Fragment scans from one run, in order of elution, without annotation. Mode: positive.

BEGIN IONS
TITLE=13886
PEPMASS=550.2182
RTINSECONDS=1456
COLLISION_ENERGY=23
69.9796 874
122.0780 814
128.1353 700
178.1844 739
256.7319 999
298.8271 867
470.3129 812
END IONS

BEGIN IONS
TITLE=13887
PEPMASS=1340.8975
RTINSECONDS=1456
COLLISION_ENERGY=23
167.9265 754
189.9319 999
216.7971 798
790.5326 846
1219.9674 951
END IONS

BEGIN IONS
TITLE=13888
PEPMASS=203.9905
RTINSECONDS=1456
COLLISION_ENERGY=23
66.0715 104
120.9938 127
120.9997 126
198.0303 113
203.9906 999
END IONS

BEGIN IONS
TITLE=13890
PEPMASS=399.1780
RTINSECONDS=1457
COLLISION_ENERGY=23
63.8847 21
85.1210 19
330.8187 20
399.1776 999
END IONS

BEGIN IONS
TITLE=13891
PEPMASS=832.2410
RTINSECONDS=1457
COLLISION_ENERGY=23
160.1629 69
221.0850 127
239.0952 147
281.0510 129
299.0618 221
355.0702 999
359.0283 114
415.0382 116
429.0891 121
503.1087 72
679.8699 62
755.4659 67
END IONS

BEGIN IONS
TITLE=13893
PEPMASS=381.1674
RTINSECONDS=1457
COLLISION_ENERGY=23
74.9294 68
100.0242 67
169.0919 67
184.9025 58
271.7051 73
288.8274 74
326.2103 80
381.1674 999
END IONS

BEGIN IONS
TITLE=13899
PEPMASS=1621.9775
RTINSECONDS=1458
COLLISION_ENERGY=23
157.8328 261
160.4154 250
170.9534 279
200.1251 240
208.6562 290
226.5393 235
426.8227 257
973.6779 270
1020.6898 301
1031.2681 266
1466.3660 271
1621.9701 999
END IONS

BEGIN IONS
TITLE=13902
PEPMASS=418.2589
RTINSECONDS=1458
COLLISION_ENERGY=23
54.9390 703
99.9523 746
115.0542 698
235.7348 637
282.9043 962
338.4100 719
350.8918 999
351.0851 708
END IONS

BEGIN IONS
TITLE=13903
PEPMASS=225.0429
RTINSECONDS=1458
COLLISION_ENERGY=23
102.9748 336
201.0704 332
213.0464 298
225.0433 999
END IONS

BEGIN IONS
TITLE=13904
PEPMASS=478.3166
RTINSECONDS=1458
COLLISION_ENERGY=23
53.1607 761
57.5050 999
114.8264 773
125.2977 951
125.6182 797
201.5349 755
274.5802 774
278.4757 865
405.9228 903
475.5721 791
END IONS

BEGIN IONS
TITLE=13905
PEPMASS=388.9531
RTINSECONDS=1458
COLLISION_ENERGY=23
216.8507 979
252.2252 893
255.0684 999
258.0607 820
END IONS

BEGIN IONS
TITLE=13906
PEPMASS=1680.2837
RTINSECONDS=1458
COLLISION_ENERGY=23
182.9050 733
254.0946 745
354.6639 591
464.5711 774
482.4396 646
565.2368 646
633.0422 661
748.3425 999
835.5868 913
1414.4790 810
END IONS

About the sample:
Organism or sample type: Homo sapiens
Acquired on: Thermo Orbitrap Exploris 240
Preparation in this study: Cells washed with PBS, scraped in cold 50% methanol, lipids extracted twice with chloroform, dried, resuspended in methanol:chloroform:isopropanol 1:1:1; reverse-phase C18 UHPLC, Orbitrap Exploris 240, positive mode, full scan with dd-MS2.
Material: cultured fibroblast cells
Treatment: mock infection
Strain: HFF-hTERT fibroblasts
Time: 24 hours post infection
Sample: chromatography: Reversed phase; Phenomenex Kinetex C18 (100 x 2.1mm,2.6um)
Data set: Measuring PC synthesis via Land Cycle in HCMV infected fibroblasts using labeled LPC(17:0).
